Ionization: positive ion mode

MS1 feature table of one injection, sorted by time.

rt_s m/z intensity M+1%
957 534.502 3.1e1 -
957 526.520 2.7e1 -
957 535.490 1.1e1 -
957 500.516 8.1e0 -
957 245.881 2.6e1 -
957 579.565 2.6e1 -
957 663.647 1.9e1 -
957 470.461 1.2e1 -
957 505.455 9.1e0 -
958 524.519 3.2e1 -
958 554.562 3.1e1 -
958 624.627 2.8e1 -
958 637.636 2.0e1 -
958 675.652 1.2e1 -
958 170.099 1.2e1 -
958 720.741 1.0e1 -
958 136.020 9.1e0 -
958 650.654 2.8e1 -
958 927.253 2.5e1 -
958 664.671 2.4e1 -
958 670.627 1.2e1 -
958 302.897 7.1e0 -
959 610.621 3.1e1 -
959 638.657 2.9e1 -
959 602.564 2.7e1 -
959 105.957 1.5e1 -
959 661.630 1.4e1 -
959 641.583 1.3e1 -
959 492.459 1.2e1 -
959 590.560 3.8e1 -
959 634.623 3.2e1 -
959 588.562 2.8e1 -
959 672.624 1.8e1 -
959 561.506 1.7e1 -
959 171.146 1.2e1 -
959 684.643 1.1e1 -
959 100.964 7.1e0 -
960 550.533 4.3e1 -
960 531.396 1.2e1 -
960 639.140 1.2e1 -
960 224.999 1.0e1 -
960 657.605 9.1e0 -
960 606.597 4.3e1 -
960 186.986 2.7e1 -
960 250.184 1.6e1 -
960 285.914 5.1e0 -
961 605.573 2.5e1 -
961 293.292 2.2e1 -
961 537.511 1.8e1 -
961 629.593 1.1e1 -
961 654.599 1.0e1 -
961 751.494 1.0e1 -
961 158.971 9.2e0 -
961 562.539 4.0e1 -
961 608.603 3.8e1 -
961 676.653 2.0e1 -
961 569.582 1.9e1 -
961 611.634 1.8e1 -
961 520.483 1.8e1 -
961 407.333 1.2e1 -
961 114.015 9.8e0 -
962 596.606 3.6e1 -
962 146.983 3.4e1 -
962 136.022 1.5e1 -
962 660.642 3.0e1 -
962 406.323 3.0e1 -
962 534.503 2.3e1 -
962 664.673 2.2e1 -
962 510.491 2.2e1 -
962 649.643 1.8e1 -
962 142.995 1.7e1 -
963 536.507 3.4e1 -
963 574.529 2.6e1 -
963 715.207 2.5e1 -
963 512.521 2.2e1 -
963 558.486 1.2e1 -
963 519.461 9.4e0 -
963 149.939 8.5e0 -
963 744.746 6.1e0 -
963 469.442 5.5e0 -
964 524.521 3.4e1 -
964 652.672 2.6e1 -
964 644.623 2.4e1 -
964 632.609 3.1e1 -
964 560.517 2.2e1 -
964 609.612 2.1e1 -
964 145.954 1.8e1 -
964 478.436 8.1e0 -
964 1025.238 7.1e0 -
965 624.641 2.8e1 -
965 646.636 2.7e1 -
965 577.550 2.4e1 -
965 587.503 1.1e1 -
965 530.463 7.1e0 -
965 554.563 3.8e1 -
965 510.501 2.7e1 -
965 642.599 1.8e1 -
965 506.469 1.6e1 -
966 568.574 3.9e1 -
966 540.545 3.7e1 -
966 604.568 3.6e1 -
966 245.885 2.2e1 -
966 532.479 1.9e1 -
966 563.520 1.9e1 -
966 498.495 1.8e1 -
966 339.343 1.5e1 -
966 113.965 1.3e1 -
966 183.969 7.1e0 -
966 648.636 3.6e1 -
966 603.566 2.1e1 -
966 521.467 1.5e1 -
966 667.678 1.1e1 -
966 331.219 7.1e0 -
966 171.147 7.1e0 -
967 536.519 4.2e1 46
967 538.536 3.3e1 -
967 614.564 2.8e1 46
967 145.959 2.3e1 -
967 633.609 2.1e1 -
967 927.244 2.0e1 -
967 601.539 1.8e1 -
967 142.994 1.8e1 -
967 714.688 1.1e1 -
967 158.961 7.1e0 -
967 524.508 2.8e1 -
967 662.656 2.6e1 -
967 511.492 1.8e1 -
967 597.613 1.6e1 -
967 698.650 1.4e1 -
968 618.588 4.1e1 -
968 223.993 3.1e1 -
968 616.575 2.8e1 -
968 534.496 2.3e1 -
968 273.165 1.8e1 -
968 639.650 1.6e1 -
968 663.669 1.5e1 -
968 157.080 1.2e1 -
968 182.193 2.5e1 -
968 595.589 2.3e1 -
968 518.472 1.5e1 -
968 661.641 1.4e1 -
969 141.960 3.5e1 -
969 588.541 2.5e1 -
969 715.185 2.2e1 -
969 539.534 1.8e1 -
969 559.506 1.4e1 -
969 100.015 1.4e1 -
969 584.485 1.4e1 -
969 616.584 3.2e1 -
969 496.475 2.2e1 -
969 535.487 1.9e1 -
970 554.555 3.9e1 -
970 602.539 2.5e1 -
970 553.534 2.3e1 -
970 185.114 9.1e0 -
970 573.519 1.7e1 -
970 586.528 1.6e1 -
970 142.992 1.6e1 -
970 101.007 1.2e1 -
970 137.968 7.1e0 -
971 245.877 1.9e1 -
971 569.581 1.7e1 -
971 647.634 1.6e1 -
971 670.614 1.6e1 -
971 572.507 1.5e1 -
971 613.549 1.2e1 -
971 320.309 1.0e1 -
971 558.480 9.1e0 -
971 101.507 8.1e0 -
971 224.987 8.1e0 -
971 146.985 3.4e1 -
971 570.471 2.4e1 -
971 105.951 9.1e0 -
972 565.549 2.1e1 -
972 652.672 2.0e1 -
972 147.936 1.3e1 -
972 685.640 9.9e0 -
972 183.972 8.1e0 -
972 604.581 3.9e1 -
972 540.538 2.7e1 -
972 484.472 2.1e1 -
973 606.597 4.2e1 -
973 622.609 3.2e1 -
973 582.592 3.1e1 -
973 574.536 2.7e1 -
973 140.999 2.4e1 -
973 136.021 1.3e1 -
973 667.657 1.2e1 -
973 554.561 4.0e1 -
973 660.629 2.6e1 -
973 525.518 1.3e1 -
973 675.651 1.1e1 -
974 622.619 3.8e1 -
974 662.665 3.0e1 -
974 588.554 2.8e1 -
974 619.593 2.5e1 -
974 217.109 2.5e1 -
974 691.680 9.1e0 -
974 592.573 3.6e1 -
974 660.638 2.7e1 -
974 666.681 2.1e1 -
974 813.179 9.1e0 -
975 607.595 2.5e1 -
975 649.643 1.8e1 -
975 521.475 1.5e1 -
975 692.693 1.4e1 -
975 140.958 1.0e1 -
975 105.960 8.9e0 -
975 599.497 8.5e0 -
975 633.149 3.2e1 -
975 406.331 3.1e1 -
975 634.161 2.1e1 -
975 528.554 1.5e1 -
975 482.447 1.3e1 -
975 518.457 1.2e1 -
976 548.519 3.4e1 -
976 182.191 2.6e1 -
976 103.958 2.4e1 -
976 215.131 2.2e1 -
976 112.521 1.9e1 -
976 552.552 4.2e1 -
976 652.675 1.8e1 -
976 399.311 1.5e1 -
976 355.290 1.4e1 -
976 434.324 7.1e0 -
977 569.589 2.2e1 -
977 551.527 2.1e1 -
977 113.014 1.9e1 -
977 600.533 1.8e1 -
977 617.573 1.6e1 -
977 656.590 1.4e1 -
977 185.114 6.2e0 -
977 550.521 3.3e1 -
977 630.599 3.2e1 -
977 567.574 2.7e1 -
977 584.598 2.0e1 -
978 510.504 2.6e1 -
978 577.549 1.9e1 -
978 141.957 3.8e1 -
978 603.558 2.0e1 -
978 413.279 2.0e1 -
978 560.519 2.0e1 -
978 149.024 1.2e1 -
978 494.811 8.1e0 -
979 554.565 3.6e1 -
979 142.989 1.4e1 -
979 592.577 3.9e1 -
979 146.981 3.8e1 -
979 634.613 3.3e1 -
979 632.610 3.2e1 -
979 582.586 3.2e1 -
979 336.325 2.6e1 -
979 147.931 1.0e1 -
979 149.930 9.9e0 -
979 112.113 7.1e0 -
980 660.642 2.8e1 -
980 112.090 1.8e1 -
980 715.201 1.4e1 -
980 143.961 3.7e1 -
980 562.530 2.9e1 -
980 103.956 2.4e1 -
980 664.666 2.2e1 -
980 553.558 2.1e1 -
980 563.530 1.8e1 -
980 113.965 9.0e0 -
980 100.077 4.1e0 -
981 588.551 2.2e1 -
981 560.512 2.0e1 -
981 927.217 1.7e1 -
981 157.083 1.3e1 -
981 679.666 1.3e1 -
981 518.449 1.2e1 -
981 606.591 3.6e1 -
981 572.524 1.8e1 -
981 542.573 1.6e1 -
981 587.509 1.3e1 -
981 928.261 1.1e1 -
981 138.986 7.3e0 -
982 552.547 3.8e1 -
982 690.674 2.1e1 -
982 142.995 1.6e1 -
982 507.452 1.1e1 -
982 575.424 1.1e1 -
982 698.640 9.1e0 -
982 604.581 3.5e1 -
982 636.646 2.9e1 -
982 510.493 2.2e1 -
983 622.623 3.4e1 -
983 596.601 3.2e1 -
983 602.561 3.1e1 -
983 539.529 1.8e1 -
983 136.019 1.3e1 -
983 523.496 1.2e1 -
983 620.609 4.1e1 -
983 113.017 1.4e1 -
983 928.237 1.4e1 -
983 102.091 1.2e1 -
983 545.484 1.1e1 -
984 618.602 3.5e1 -
984 568.585 2.8e1 -
984 616.572 2.2e1 -
984 649.660 1.8e1 -
984 453.783 1.7e1 -
984 619.446 1.1e1 -
984 138.967 5.1e0 -
984 673.640 2.4e1 -
984 624.643 2.4e1 -
984 215.128 1.9e1 -
984 837.593 1.5e1 -
984 250.179 1.4e1 -
984 142.096 1.2e1 -
984 722.690 1.1e1 -
984 477.401 9.1e0 -
984 101.506 7.1e0 -
984 582.472 6.1e0 -
984 928.207 5.7e0 -
985 538.537 3.0e1 -
985 660.618 2.2e1 -
985 185.115 1.3e1 -
985 470.473 9.1e0 -
985 580.571 4.2e1 -
985 141.963 4.1e1 -
985 391.288 1.9e1 -
985 112.517 1.4e1 -
985 110.022 1.3e1 -
985 659.284 7.1e0 -
986 146.985 3.7e1 -
986 578.569 3.4e1 -
986 103.957 2.2e1 -
986 574.537 1.9e1 -
986 105.954 1.2e1 -
986 576.544 3.4e1 -
986 562.546 1.9e1 -
987 103.960 3.3e1 -
987 170.097 1.4e1 -
987 547.479 1.3e1 -
987 100.009 9.3e0 -
987 592.582 3.7e1 -
987 644.622 2.0e1 -
987 601.544 1.6e1 -
987 615.140 9.1e0 -
987 720.727 7.4e0 -
988 184.988 3.8e1 -
988 577.525 2.1e1 -
988 673.618 1.6e1 -
988 666.702 1.6e1 -
988 500.513 1.0e1 -
988 504.440 5.1e0 -
988 540.547 2.5e1 -
988 384.351 7.1e0 -
989 606.588 3.3e1 -
989 139.990 3.3e1 -
989 111.521 1.7e1 -
989 546.492 1.6e1 -
989 110.018 1.2e1 -
989 245.887 1.1e1 -
989 716.187 8.1e0 -
989 564.543 2.9e1 -
989 597.597 1.8e1 -
989 315.182 7.9e0 -
990 149.027 1.2e1 -
990 638.221 2.0e1 -
990 511.496 1.3e1 -
991 554.554 3.0e1 -
991 324.326 2.5e1 -
991 140.996 2.2e1 -
991 522.500 1.8e1 -
991 143.962 3.0e1 -
991 625.216 2.5e1 -
991 616.589 2.0e1 -
992 550.537 3.2e1 -
992 678.702 1.3e1 -
992 620.602 3.8e1 -
992 566.557 3.4e1 56
992 406.323 2.8e1 -
992 660.624 2.3e1 -
992 633.620 2.1e1 -
992 611.620 1.5e1 -
993 103.957 2.4e1 -
993 105.956 1.2e1 -
993 182.963 1.1e1 -
993 658.492 9.1e0 -
993 647.612 1.4e1 -
993 226.960 9.1e0 -
994 592.585 3.5e1 -
994 624.193 3.4e1 -
994 538.527 3.1e1 -
994 603.549 2.1e1 -
994 149.935 1.2e1 -
994 339.342 1.9e1 -
994 623.633 1.9e1 -
994 619.599 1.5e1 -
994 136.020 1.5e1 -
995 552.553 2.8e1 -
995 678.680 1.7e1 -
995 112.518 5.1e0 -
995 582.584 3.0e1 -
995 534.505 1.5e1 -
995 601.568 1.3e1 -
995 170.096 1.2e1 -
